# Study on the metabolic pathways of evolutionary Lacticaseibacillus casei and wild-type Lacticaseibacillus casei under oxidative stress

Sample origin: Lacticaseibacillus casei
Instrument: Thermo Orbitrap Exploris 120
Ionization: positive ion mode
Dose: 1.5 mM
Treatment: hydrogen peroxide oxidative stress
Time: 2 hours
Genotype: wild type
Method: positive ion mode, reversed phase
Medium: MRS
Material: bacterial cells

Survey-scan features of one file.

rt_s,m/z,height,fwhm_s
231,740.9270,1.0e7,3
231,399.7568,9.3e6,2
231,441.7673,7.7e6,3
231,798.5067,6.7e6,2
231,492.6349,5.9e6,3
231,80.1583,5.5e6,2
231,732.4119,4.4e6,2
231,82.0502,3.8e6,3
231,80.2141,3.8e6,3
231,882.5278,3.5e6,2
231,631.8198,3.3e6,2
231,637.8689,3.0e6,3
231,82.1059,2.7e6,3
231,81.1043,2.5e6,3
231,676.7241,2.2e6,3
231,536.3116,9.9e6,2
231,511.3278,9.6e6,3
231,433.2538,9.4e6,3
231,544.8253,8.0e6,2
231,408.2699,6.9e6,3
231,238.1073,4.2e6,2
231,487.6280,3.7e6,3
231,507.3103,8.4e6,3
231,82.6043,3.8e6,3
231,82.6600,2.7e6,3
231,722.7634,2.4e6,3
231,770.3945,2.1e6,1
231,83.5502,1.9e6,2
231,370.7356,1.9e6,4
232,494.3028,1.1e7,3
232,502.8143,9.2e6,2
232,553.3390,9.2e6,2
232,762.9393,8.4e6,3
232,455.2669,6.8e6,2
232,84.4961,2.8e6,2
232,754.4259,2.6e6,3
232,636.4196,2.2e6,2
232,540.3756,2.1e6,2
232,71.1533,2.0e6,2
232,691.7341,2.0e6,3
232,651.3687,1.9e6,2
232,84.5519,1.9e6,2
232,413.2570,8.2e6,2
232,784.9526,7.7e6,3
232,421.7701,6.9e6,2
232,559.3323,6.6e6,4
232,430.2829,5.8e6,3
232,463.7803,4.8e6,3
232,659.8825,4.7e6,3
232,566.8384,4.6e6,2
232,842.5324,3.5e6,3
232,736.7689,3.5e6,2
232,85.0502,2.5e6,2
232,86.9421,2.1e6,2
232,567.8495,2.1e6,2
232,673.3809,2.1e6,1
232,514.6375,2.0e6,3
232,523.6378,2.0e6,1
232,527.6612,1.0e7,3
232,524.8276,8.2e6,2
232,533.3408,7.3e6,3
232,512.9857,6.7e6,3
232,558.3262,5.7e6,3
232,575.8525,3.2e6,2
232,722.0935,2.6e6,3
232,707.7530,2.4e6,3
232,776.4387,2.3e6,2
232,73.5992,2.1e6,2
232,681.8950,4.2e6,3
232,516.8164,4.0e6,3
232,529.3131,2.4e6,3
232,691.3998,2.4e6,3
232,806.4935,1.9e6,2
233,536.6611,8.4e6,3
233,521.9856,8.1e6,3
233,581.3446,6.4e6,3
233,485.7934,3.7e6,2
233,737.1036,3.2e6,3
233,589.8599,2.3e6,2
233,76.0451,1.9e6,2
233,531.6541,6.1e6,3
233,443.7837,5.8e6,2
233,806.9654,5.6e6,2
233,435.2706,5.3e6,2
233,477.2795,4.6e6,2
233,780.7953,3.5e6,2
233,588.8507,2.2e6,2
233,817.9879,1.3e7,2
233,542.3367,1.2e7,3
233,551.3365,1.1e7,2
233,555.3542,5.7e6,2
233,452.2961,5.5e6,2
233,546.8409,5.0e6,2
233,703.9084,4.8e6,3
233,828.9783,4.4e6,3
233,597.3653,3.7e6,2
233,598.3734,3.6e6,3
233,543.9884,3.5e6,3
233,582.2198,3.3e6,3
233,766.1196,2.5e6,2
